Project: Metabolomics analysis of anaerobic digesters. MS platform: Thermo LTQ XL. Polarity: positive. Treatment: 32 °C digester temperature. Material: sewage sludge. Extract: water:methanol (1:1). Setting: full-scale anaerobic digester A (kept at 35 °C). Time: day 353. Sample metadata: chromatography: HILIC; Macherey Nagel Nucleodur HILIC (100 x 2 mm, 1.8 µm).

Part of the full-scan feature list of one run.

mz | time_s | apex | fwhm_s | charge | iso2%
90.525 | 879 | 1.6e4 | 20 | - | -
567.328 | 879 | 1.4e4 | 45 | - | -
158.012 | 880 | 3.8e5 | 8 | - | -
165.109 | 880 | 2.8e5 | 4 | 1 | -
241.049 | 880 | 6.0e4 | 33 | - | -
307.488 | 880 | 2.0e4 | 40 | - | -
436.944 | 880 | 1.5e4 | 48 | - | -
213.934 | 880 | 1.3e4 | 12 | - | -
279.038 | 880 | 9.8e3 | 5 | - | -
165.113 | 881 | 4.2e5 | 209 | - | -
199.039 | 881 | 3.9e5 | 76 | 1 | -
222.026 | 881 | 1.3e4 | 20 | - | -
86.517 | 881 | 1.2e4 | 12 | - | -
320.523 | 881 | 1.2e4 | 8 | - | -
200.105 | 881 | 1.1e4 | 70 | - | -
217.104 | 881 | 1.1e4 | 20 | - | -
260.044 | 882 | 1.6e5 | 66 | - | -
546.398 | 882 | 1.1e4 | 14 | - | -
320.978 | 882 | 1.9e4 | 16 | - | -
256.948 | 882 | 1.9e4 | 27 | - | -
146.099 | 882 | 1.5e4 | 48 | - | -
139.987 | 882 | 1.1e4 | 17 | - | -
228.001 | 882 | 8.2e3 | 14 | - | -
122.964 | 882 | 8.2e3 | 9 | - | -
164.126 | 882 | 8.0e3 | 14 | - | -
98.975 | 883 | 6.3e4 | 11 | - | -
277.477 | 883 | 2.3e4 | 11 | - | -
496.956 | 883 | 2.0e4 | 16 | - | -
151.096 | 883 | 1.3e4 | 9 | - | -
198.483 | 883 | 1.0e4 | 7 | - | -
297.991 | 884 | 4.2e5 | 46 | 1 | -
158.012 | 884 | 4.2e5 | 16 | 1 | -
316.985 | 884 | 4.0e5 | 55 | - | -
338.967 | 884 | 1.2e5 | 59 | - | -
414.953 | 884 | 6.6e4 | 35 | - | -
217.049 | 884 | 4.9e4 | 90 | - | -
218.996 | 884 | 3.9e4 | 15 | - | -
202.019 | 884 | 2.6e4 | 13 | - | -
107.031 | 884 | 2.5e4 | 6 | - | -
257.967 | 884 | 1.6e4 | 36 | - | -
260.957 | 884 | 1.0e4 | 34 | - | -
219.022 | 884 | 9.6e3 | 7 | - | -
354.941 | 885 | 8.6e4 | 74 | - | -
572.942 | 885 | 2.2e4 | 14 | - | -
256.939 | 885 | 1.6e4 | 15 | - | -
181.981 | 885 | 9.5e3 | 15 | - | -
199.180 | 885 | 9.0e3 | 30 | - | -
204.015 | 886 | 7.3e4 | 48 | - | -
377.007 | 886 | 5.4e4 | 42 | - | -
358.012 | 886 | 3.1e4 | 29 | - | -
256.951 | 886 | 2.9e4 | 7 | - | -
356.472 | 886 | 2.3e4 | 27 | - | -
139.988 | 886 | 1.5e4 | 8 | - | -
192.544 | 886 | 1.3e4 | 11 | - | -
180.965 | 886 | 1.0e4 | 23 | - | -
160.515 | 886 | 9.7e3 | 8 | - | -
166.114 | 887 | 2.2e4 | 11 | - | -
474.977 | 887 | 2.1e4 | 11 | - | -
237.979 | 888 | 3.1e4 | 10 | - | -
164.116 | 888 | 3.1e4 | 10 | - | -
317.989 | 888 | 2.9e4 | 48 | - | -
301.984 | 888 | 2.0e4 | 7 | - | -
200.031 | 888 | 1.9e4 | 33 | - | -
146.980 | 888 | 1.7e4 | 15 | - | -
420.279 | 888 | 1.5e4 | 11 | - | -
259.060 | 888 | 1.4e4 | 18 | - | -
212.086 | 888 | 1.1e4 | 22 | - | -
131.162 | 888 | 1.1e4 | 8 | - | -
324.061 | 888 | 1.0e4 | 12 | - | -
60.057 | 888 | 9.6e3 | 4 | - | -
473.989 | 888 | 8.5e3 | 4 | - | -
365.969 | 888 | 7.8e3 | 6 | - | -
164.104 | 889 | 3.4e4 | 9 | - | -
435.250 | 889 | 2.4e4 | 12 | - | -
167.110 | 889 | 1.3e4 | 12 | - | -
309.099 | 889 | 1.2e4 | 39 | - | -
123.091 | 890 | 3.3e5 | 11 | - | -
200.041 | 890 | 2.3e4 | 8 | - | -
158.000 | 890 | 9.5e3 | 9 | - | -
147.112 | 890 | 2.3e4 | 21 | - | -
316.001 | 891 | 6.2e4 | 58 | - | -
177.007 | 891 | 1.4e4 | 7 | - | -
198.950 | 892 | 2.6e4 | 46 | - | -
219.012 | 892 | 9.3e3 | 23 | - | -
164.094 | 893 | 9.1e3 | 9 | - | -
480.280 | 893 | 9.1e3 | 14 | - | -
180.978 | 894 | 3.1e5 | 20 | - | -
287.116 | 894 | 9.7e4 | 19 | - | -
183.047 | 894 | 3.6e4 | 9 | - | -
201.020 | 894 | 1.6e4 | 23 | - | -
339.971 | 894 | 1.4e4 | 20 | - | -
164.122 | 894 | 1.3e4 | 32 | - | -
193.143 | 894 | 1.1e4 | 20 | - | -
218.974 | 894 | 1.1e4 | 17 | - | -
123.091 | 895 | 4.0e5 | 6 | - | -
98.975 | 895 | 6.9e4 | 27 | - | -
474.974 | 895 | 2.7e4 | 45 | - | -
191.022 | 895 | 1.4e4 | 53 | - | -
196.952 | 896 | 3.9e5 | 36 | - | -
166.106 | 896 | 1.8e5 | 118 | - | -
164.106 | 896 | 7.6e4 | 6 | - | -
101.071 | 896 | 3.8e4 | 16 | - | -
479.276 | 896 | 2.7e4 | 19 | - | -
241.528 | 896 | 2.6e4 | 10 | - | -
114.091 | 896 | 1.7e4 | 8 | - | -
102.033 | 896 | 1.7e4 | 45 | - | -
139.989 | 896 | 1.7e4 | 22 | - | -
104.107 | 896 | 1.6e4 | 24 | - | -
98.965 | 896 | 1.4e4 | 21 | - | -
268.098 | 896 | 1.3e4 | 9 | - | -
228.493 | 896 | 1.2e4 | 34 | - | -
258.971 | 896 | 9.2e3 | 13 | - | -
220.021 | 897 | 3.9e4 | 43 | - | -
90.525 | 897 | 1.8e4 | 15 | - | -
261.047 | 897 | 1.6e4 | 56 | - | -
146.094 | 897 | 1.3e4 | 11 | - | -
415.957 | 897 | 9.6e3 | 11 | - | -
305.157 | 897 | 8.4e3 | 9 | - | -
150.094 | 898 | 1.4e4 | 110 | - | -
200.009 | 898 | 1.3e4 | 10 | - | -
158.985 | 898 | 2.6e4 | 14 | - | -
200.042 | 898 | 2.1e4 | 23 | - | -
164.079 | 898 | 1.7e4 | 36 | - | -
197.960 | 898 | 1.4e4 | 36 | - | -
164.140 | 898 | 1.3e4 | 9 | - | -
167.110 | 898 | 1.1e4 | 15 | - | -
158.001 | 898 | 1.1e4 | 27 | - | -
207.159 | 898 | 9.0e3 | 7 | - | -
256.947 | 899 | 1.6e4 | 12 | - | -
112.895 | 899 | 1.2e4 | 6 | - | -
181.980 | 899 | 1.1e4 | 24 | - | -
197.955 | 900 | 1.7e4 | 18 | - | -
243.287 | 900 | 1.2e4 | 33 | - | -
255.989 | 901 | 2.3e4 | 51 | - | -
199.001 | 901 | 1.8e4 | 45 | - | -
107.030 | 901 | 1.5e4 | 4 | - | -
330.897 | 901 | 1.4e4 | 25 | - | -
242.002 | 901 | 9.8e3 | 12 | - | -
219.014 | 901 | 9.1e3 | 6 | - | -
391.283 | 901 | 8.0e3 | 4 | - | -
200.027 | 902 | 5.3e4 | 27 | - | -
274.274 | 902 | 1.6e4 | 31 | - | -
290.512 | 902 | 1.3e4 | 13 | - | -
151.096 | 902 | 1.2e4 | 26 | - | -
376.022 | 902 | 8.6e3 | 9 | - | -
256.973 | 903 | 8.2e4 | 123 | - | -
217.104 | 903 | 1.2e4 | 11 | - | -
199.941 | 903 | 1.1e4 | 68 | - | -
146.980 | 903 | 9.9e3 | 8 | - | -
219.022 | 903 | 9.3e3 | 13 | - | -
60.057 | 903 | 9.1e3 | 7 | - | -
143.994 | 904 | 1.5e4 | 9 | - | -
286.483 | 904 | 1.1e4 | 9 | - | -
101.071 | 905 | 3.5e4 | 15 | - | -
288.117 | 905 | 1.6e4 | 33 | - | -
208.558 | 905 | 1.5e4 | 22 | - | -
223.006 | 905 | 1.0e4 | 22 | - | -
166.116 | 905 | 8.4e3 | 13 | - | -
82.026 | 906 | 1.5e4 | 23 | - | -
201.020 | 906 | 1.1e4 | 53 | - | -
131.162 | 906 | 1.0e4 | 15 | - | -
355.945 | 906 | 1.0e4 | 8 | - | -
420.280 | 906 | 1.0e4 | 20 | - | -
196.954 | 906 | 9.9e3 | 11 | - | -
139.989 | 906 | 1.4e4 | 36 | - | -
163.132 | 906 | 9.9e3 | 8 | - | -
183.047 | 907 | 2.8e4 | 20 | - | -
286.107 | 907 | 1.2e4 | 18 | - | -
301.984 | 907 | 8.6e3 | 7 | - | -
159.999 | 908 | 2.2e4 | 15 | - | -
199.982 | 908 | 1.0e4 | 22 | - | -
322.989 | 908 | 7.8e3 | 8 | - | -
287.116 | 909 | 8.0e4 | 12 | - | -
286.119 | 909 | 2.3e4 | 6 | - | -
455.347 | 909 | 1.5e4 | 37 | - | -
464.306 | 909 | 1.1e4 | 14 | - | -
218.943 | 909 | 8.1e3 | 10 | - | -
268.103 | 910 | 1.4e4 | 12 | - | -
261.131 | 910 | 8.9e3 | 13 | - | -
180.987 | 910 | 8.6e3 | 12 | - | -
200.019 | 911 | 5.5e4 | 12 | - | -
164.122 | 911 | 1.1e4 | 12 | - | -
192.544 | 912 | 9.6e3 | 10 | - | -
164.106 | 913 | 9.9e4 | 4 | - | -
200.031 | 913 | 1.6e4 | 23 | - | -
60.045 | 913 | 1.6e4 | 12 | - | -
64.016 | 913 | 1.4e4 | 12 | - | -
524.304 | 913 | 1.2e4 | 8 | - | -
163.132 | 913 | 1.1e4 | 5 | - | -
200.063 | 913 | 9.1e3 | 15 | - | -
259.060 | 913 | 9.0e3 | 10 | - | -
479.276 | 914 | 3.5e4 | 22 | - | -
164.140 | 914 | 1.7e4 | 30 | - | -
223.010 | 914 | 1.7e4 | 8 | - | -
61.047 | 914 | 1.6e4 | 22 | - | -
200.036 | 914 | 1.5e4 | 13 | - | -
218.150 | 914 | 1.3e4 | 16 | - | -
147.112 | 914 | 1.0e4 | 23 | - | -
114.892 | 914 | 9.6e3 | 7 | - | -
139.992 | 915 | 1.3e4 | 8 | - | -
339.971 | 915 | 1.2e4 | 9 | - | -
107.031 | 915 | 1.1e4 | 18 | - | -
194.653 | 915 | 8.2e3 | 17 | - | -
180.978 | 916 | 2.6e5 | 38 | - | -
420.971 | 916 | 1.1e4 | 57 | - | -
217.104 | 916 | 8.8e3 | 5 | - | -
100.112 | 916 | 8.8e3 | 5 | - | -
158.012 | 917 | 3.3e5 | 12 | - | -
164.107 | 917 | 7.7e4 | 12 | - | -
118.086 | 917 | 2.5e4 | 19 | - | -
287.116 | 918 | 7.6e4 | 11 | - | -
200.019 | 918 | 5.1e4 | 6 | - | -
294.929 | 918 | 3.9e4 | 53 | - | -
176.139 | 918 | 1.7e4 | 19 | - | -
200.014 | 918 | 1.4e4 | 18 | - | -
165.115 | 918 | 1.4e4 | 7 | - | -
158.996 | 919 | 3.5e5 | 4 | - | -
98.975 | 919 | 3.6e4 | 4 | - | -
146.094 | 919 | 2.8e4 | 17 | - | -
105.042 | 919 | 2.8e4 | 20 | - | -
118.086 | 919 | 2.7e4 | 22 | - | -
256.950 | 919 | 1.7e4 | 39 | - | -
326.069 | 919 | 1.6e4 | 10 | - | -
268.102 | 919 | 1.0e4 | 36 | - | -
192.052 | 919 | 1.0e4 | 12 | - | -
181.981 | 920 | 1.2e4 | 7 | - | -
303.067 | 920 | 8.6e3 | 4 | - | -
309.098 | 922 | 1.4e4 | 16 | - | -
306.264 | 922 | 8.6e3 | 27 | - | -
98.975 | 922 | 3.0e4 | 5 | - | -
153.090 | 922 | 1.1e4 | 12 | - | -
158.000 | 922 | 8.3e3 | 13 | - | -
158.981 | 924 | 1.2e4 | 52 | - | -
200.008 | 924 | 9.9e3 | 7 | - | -
330.337 | 924 | 7.6e3 | 8 | - | -
200.028 | 925 | 3.6e4 | 7 | - | -
277.478 | 925 | 1.6e4 | 19 | - | -
213.934 | 925 | 1.6e4 | 51 | - | -
112.895 | 925 | 1.6e4 | 30 | - | -
159.015 | 925 | 9.1e3 | 6 | - | -
219.013 | 925 | 8.2e3 | 5 | - | -
164.106 | 926 | 7.3e4 | 12 | - | -
168.122 | 926 | 1.4e4 | 6 | - | -
197.955 | 926 | 1.3e4 | 28 | - | -
163.132 | 926 | 1.0e4 | 28 | - | -
165.109 | 927 | 2.4e5 | 12 | - | -
200.027 | 927 | 4.7e4 | 26 | - | -
114.091 | 927 | 2.2e4 | 14 | - | -
212.087 | 927 | 9.7e3 | 14 | - | -
274.274 | 928 | 1.1e4 | 23 | - | -
480.280 | 928 | 8.0e3 | 13 | - | -
81.987 | 929 | 4.5e4 | 60 | - | -
146.093 | 929 | 2.2e4 | 12 | - | -
180.964 | 929 | 1.2e4 | 12 | - | -
223.005 | 929 | 1.1e4 | 10 | - | -
200.009 | 929 | 1.1e4 | 16 | - | -
243.287 | 929 | 1.0e4 | 10 | - | -
301.008 | 929 | 9.1e3 | 16 | - | -
122.964 | 929 | 7.6e3 | 5 | - | -
117.113 | 930 | 1.1e4 | 12 | - | -
77.071 | 930 | 2.2e4 | 59 | - | -
82.026 | 930 | 1.1e4 | 27 | - | -
218.943 | 930 | 1.0e4 | 20 | - | -
74.096 | 931 | 1.2e5 | 48 | - | -
326.067 | 931 | 1.4e4 | 11 | - | -
185.021 | 931 | 1.1e4 | 11 | - | -
167.110 | 931 | 1.1e4 | 19 | - | -
257.967 | 931 | 8.8e3 | 15 | - | -
200.031 | 932 | 1.5e4 | 9 | - | -
124.087 | 932 | 1.3e4 | 6 | - | -
474.977 | 932 | 1.2e4 | 7 | - | -
572.942 | 932 | 9.8e3 | 22 | - | -
181.031 | 933 | 8.8e3 | 5 | - | -
193.143 | 933 | 8.6e3 | 31 | - | -
181.982 | 933 | 8.4e3 | 8 | - | -
130.159 | 934 | 1.3e5 | 65 | 1 | -
180.987 | 934 | 1.4e4 | 5 | - | -
286.106 | 934 | 9.5e3 | 10 | - | -
197.960 | 934 | 9.2e3 | 12 | - | -
378.322 | 934 | 8.1e3 | 13 | - | -
164.120 | 935 | 1.4e4 | 5 | - | -
356.472 | 935 | 1.4e4 | 12 | - | -
200.010 | 935 | 1.1e4 | 10 | - | -
217.105 | 935 | 8.4e3 | 9 | - | -
98.000 | 935 | 7.7e3 | 6 | - | -
200.019 | 937 | 3.8e4 | 12 | - | -
165.109 | 938 | 2.1e5 | 4 | - | -
325.073 | 938 | 1.8e4 | 36 | - | -
200.014 | 938 | 1.5e4 | 8 | - | -
81.520 | 938 | 1.3e4 | 22 | - | -
98.975 | 938 | 3.3e4 | 12 | - | -
200.105 | 938 | 7.7e3 | 8 | - | -
286.120 | 939 | 1.2e4 | 27 | - | -
243.287 | 939 | 9.3e3 | 5 | - | -
146.099 | 941 | 1.1e4 | 17 | - | -
155.154 | 942 | 1.1e4 | 26 | - | -
100.112 | 942 | 1.0e4 | 18 | - | -
77.071 | 943 | 2.2e4 | 15 | - | -
82.026 | 943 | 1.6e4 | 13 | - | -
104.107 | 943 | 1.5e4 | 41 | - | -
436.945 | 943 | 1.4e4 | 41 | - | -
59.073 | 943 | 7.8e3 | 68 | - | -
123.091 | 944 | 4.0e5 | 3 | - | -
158.985 | 944 | 2.4e4 | 11 | - | -
138.938 | 944 | 1.6e4 | 26 | - | -
199.180 | 944 | 1.5e4 | 21 | - | -
157.998 | 944 | 9.2e3 | 17 | - | -
260.957 | 944 | 8.8e3 | 7 | - | -
200.019 | 945 | 3.8e4 | 20 | - | -
325.073 | 945 | 1.9e4 | 6 | - | -
286.107 | 945 | 1.4e4 | 11 | - | -
165.013 | 945 | 1.2e4 | 17 | - | -
512.929 | 945 | 9.9e3 | 7 | - | -
139.991 | 945 | 8.8e3 | 12 | - | -
185.021 | 945 | 7.7e3 | 9 | - | -
464.305 | 946 | 9.4e3 | 13 | - | -
273.167 | 946 | 8.5e3 | 7 | - | -
112.895 | 946 | 1.6e4 | 17 | - | -
326.067 | 946 | 1.5e4 | 44 | - | -
117.113 | 946 | 1.4e4 | 9 | - | -
158.001 | 946 | 1.2e4 | 9 | - | -
546.399 | 946 | 1.1e4 | 20 | - | -
255.939 | 946 | 8.8e3 | 11 | - | -
274.274 | 947 | 1.2e4 | 18 | - | -
259.060 | 947 | 8.9e3 | 12 | - | -
194.655 | 947 | 7.7e3 | 20 | - | -
118.086 | 948 | 2.4e4 | 7 | - | -
105.042 | 948 | 2.3e4 | 11 | - | -
180.994 | 948 | 1.4e4 | 25 | - | -
153.090 | 948 | 1.3e4 | 7 | - | -
420.970 | 948 | 9.0e3 | 18 | - | -
309.098 | 949 | 1.1e4 | 45 | - | -
496.956 | 949 | 9.2e3 | 5 | - | -
197.955 | 950 | 1.1e4 | 34 | - | -
158.985 | 954 | 2.1e4 | 24 | - | -
200.012 | 954 | 1.4e4 | 13 | - | -
146.099 | 954 | 1.0e4 | 36 | - | -
375.251 | 954 | 8.1e3 | 6 | - | -
150.094 | 954 | 1.6e4 | 12 | - | -
80.993 | 954 | 1.5e4 | 17 | - | -
207.159 | 954 | 1.4e4 | 44 | - | -
139.987 | 954 | 7.9e3 | 15 | - | -
98.975 | 955 | 2.7e4 | 9 | - | -
200.020 | 956 | 4.5e4 | 9 | - | -
151.096 | 956 | 1.7e4 | 28 | - | -
567.328 | 956 | 1.4e4 | 40 | - | -
166.114 | 956 | 1.4e4 | 8 | - | -
200.032 | 956 | 1.0e4 | 15 | - | -
197.960 | 956 | 9.0e3 | 12 | - | -
158.996 | 957 | 3.6e5 | 9 | - | -
306.263 | 957 | 9.4e3 | 34 | - | -
90.525 | 957 | 9.2e3 | 12 | - | -
83.060 | 958 | 1.1e4 | 19 | - | -
172.152 | 958 | 8.1e3 | 12 | - | -
165.109 | 959 | 2.1e5 | 18 | - | -
130.158 | 959 | 1.5e5 | 209 | - | -
114.091 | 959 | 1.9e4 | 17 | - | -
164.100 | 959 | 1.3e4 | 12 | - | -
168.122 | 959 | 9.7e3 | 13 | - | -
305.157 | 959 | 8.6e3 | 10 | - | -
273.167 | 959 | 8.3e3 | 9 | - | -
77.071 | 960 | 2.3e4 | 52 | - | -
138.938 | 960 | 1.7e4 | 21 | - | -
274.274 | 960 | 1.3e4 | 5 | - | -
194.655 | 960 | 8.2e3 | 13 | - | -
212.087 | 960 | 8.1e3 | 8 | - | -
139.990 | 961 | 1.4e4 | 13 | - | -
391.224 | 961 | 1.2e4 | 8 | - | -
261.130 | 962 | 1.2e4 | 31 | - | -
59.053 | 962 | 9.1e3 | 19 | - | -
480.278 | 962 | 8.0e3 | 5 | - | -
243.287 | 962 | 1.6e4 | 19 | - | -
223.005 | 962 | 1.4e4 | 32 | - | -
105.042 | 963 | 2.7e4 | 15 | - | -
225.002 | 963 | 9.0e3 | 13 | - | -
104.992 | 964 | 2.8e4 | 15 | - | -
200.028 | 965 | 2.7e4 | 8 | - | -
256.951 | 965 | 1.3e4 | 90 | - | -
139.991 | 965 | 1.3e4 | 9 | - | -
217.104 | 965 | 1.0e4 | 16 | - | -
158.001 | 965 | 8.1e3 | 13 | - | -
164.079 | 966 | 1.6e4 | 37 | - | -
164.140 | 966 | 1.4e4 | 36 | - | -
117.113 | 966 | 1.4e4 | 30 | - | -
143.994 | 966 | 9.0e3 | 17 | - | -
242.284 | 967 | 5.3e4 | 436 | - | -
325.069 | 967 | 1.6e4 | 9 | - | -
131.118 | 967 | 1.2e4 | 7 | - | -
223.010 | 967 | 1.1e4 | 13 | - | -
100.112 | 967 | 8.5e3 | 7 | - | -
82.970 | 967 | 8.5e3 | 24 | - | -
239.106 | 967 | 8.2e3 | 5 | - | -
176.139 | 968 | 2.2e4 | 56 | - | -
200.013 | 968 | 1.1e4 | 12 | - | -
193.143 | 968 | 9.8e3 | 8 | - | -
59.061 | 969 | 1.3e4 | 10 | - | -
480.279 | 969 | 1.0e4 | 10 | - | -
185.021 | 969 | 8.2e3 | 10 | - | -
212.087 | 970 | 8.8e3 | 10 | - | -
182.991 | 970 | 7.9e3 | 8 | - | -
